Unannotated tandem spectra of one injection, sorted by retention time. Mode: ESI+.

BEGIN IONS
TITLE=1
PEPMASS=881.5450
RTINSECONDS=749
328.120 10
336.263 7
480.288 6
489.062 6
499.701 7
587.396 8
589.460 6
592.365 11
652.892 7
690.081 8
753.438 17
800.488 11
800.948 6
881.532 100
END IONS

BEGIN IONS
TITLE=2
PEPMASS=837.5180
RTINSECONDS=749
124.090 6
233.217 6
261.102 5
296.189 5
358.066 6
359.077 6
389.257 6
441.292 5
454.498 5
457.831 5
490.181 4
507.279 4
509.113 7
664.090 4
669.373 5
707.470 4
722.556 10
756.384 4
770.448 4
770.550 4
780.557 6
813.368 4
820.673 4
821.534 6
823.079 4
837.525 100
END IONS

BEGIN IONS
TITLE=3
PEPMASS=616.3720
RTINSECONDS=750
85.062 25
145.081 20
147.005 20
160.138 26
193.082 18
230.110 28
313.024 20
317.003 24
323.916 23
330.172 18
331.092 26
354.001 24
460.134 100
472.376 24
518.097 68
524.337 23
570.523 20
575.358 20
583.887 18
610.693 22
END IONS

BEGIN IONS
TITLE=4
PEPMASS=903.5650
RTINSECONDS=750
99.083 5
173.153 5
347.200 4
354.071 5
365.197 6
395.180 6
401.444 5
563.367 6
572.780 4
609.031 4
630.730 4
681.670 12
684.388 6
759.572 5
823.024 5
837.580 6
838.026 5
870.063 5
881.462 5
903.557 100
END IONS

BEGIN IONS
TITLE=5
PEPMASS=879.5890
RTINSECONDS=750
117.092 8
227.200 6
228.209 8
295.198 8
349.169 7
417.747 6
427.292 6
494.905 6
507.102 8
528.357 9
558.648 5
657.107 7
667.968 7
689.130 6
707.436 7
752.405 6
772.494 10
790.502 5
795.396 11
833.338 11
837.496 6
837.526 9
839.488 10
846.586 10
847.082 7
860.027 9
869.577 6
879.600 100
END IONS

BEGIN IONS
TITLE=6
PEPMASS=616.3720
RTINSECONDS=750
147.100 9
221.192 15
256.827 10
267.102 26
289.036 12
318.210 11
319.180 10
330.177 10
338.105 12
425.947 12
434.005 12
453.367 9
486.193 18
511.154 13
526.036 10
563.367 12
565.068 18
589.318 9
616.376 100
END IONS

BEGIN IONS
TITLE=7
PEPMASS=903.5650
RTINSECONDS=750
274.177 7
404.960 4
415.752 28
549.991 4
553.252 3
578.672 4
595.955 3
610.360 4
629.000 3
702.622 3
859.791 3
863.591 4
870.571 3
895.061 7
903.552 100
END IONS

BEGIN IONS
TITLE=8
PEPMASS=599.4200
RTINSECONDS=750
99.073 31
115.078 37
117.092 46
133.093 82
175.131 32
209.080 43
215.168 42
256.994 100
269.047 43
283.105 60
287.855 46
293.956 32
296.162 38
300.682 85
367.251 35
378.365 32
387.247 68
413.390 46
415.264 68
418.995 43
430.068 46
445.349 42
459.309 42
536.461 72
559.299 60
559.318 43
577.709 38
581.522 37
END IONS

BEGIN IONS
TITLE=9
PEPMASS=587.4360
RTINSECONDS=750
144.081 4
151.120 5
195.098 3
205.139 3
206.143 4
233.162 3
344.204 3
348.389 3
360.196 4
404.668 4
409.189 3
435.258 3
474.360 3
489.663 5
525.421 3
535.505 3
539.348 3
587.445 100
END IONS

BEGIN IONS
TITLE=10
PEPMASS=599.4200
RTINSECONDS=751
89.059 78
97.096 33
151.082 40
166.051 41
175.128 66
175.137 43
228.955 50
254.207 31
266.157 34
270.978 31
277.080 67
312.946 33
327.262 57
331.200 33
335.171 50
349.237 36
363.209 59
364.200 31
401.148 41
415.252 34
504.435 31
537.338 40
558.965 72
571.366 59
572.356 100
594.405 31
597.340 47
END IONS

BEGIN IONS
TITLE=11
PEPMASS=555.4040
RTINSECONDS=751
133.082 56
138.094 100
161.120 56
201.110 66
217.043 59
221.133 75
223.056 72
229.087 56
265.196 56
273.166 62
295.172 62
328.192 56
366.162 66
401.857 62
411.047 91
515.270 62
521.397 62
528.282 75
547.328 62
END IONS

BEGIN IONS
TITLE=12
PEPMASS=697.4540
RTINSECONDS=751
89.064 32
115.081 22
131.071 21
133.087 18
154.132 18
186.134 60
283.286 28
304.200 25
312.124 19
312.298 43
313.304 17
397.225 20
442.158 18
456.274 17
461.261 22
465.372 22
509.327 21
531.363 27
549.001 20
599.487 19
615.417 100
616.494 18
627.385 24
657.452 23
678.928 19
END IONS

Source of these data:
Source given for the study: cover crops
Preparation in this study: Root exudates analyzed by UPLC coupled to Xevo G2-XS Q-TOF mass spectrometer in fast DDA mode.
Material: root exudate
Title: CoverCrop RootExudates LCMS/MS DDA
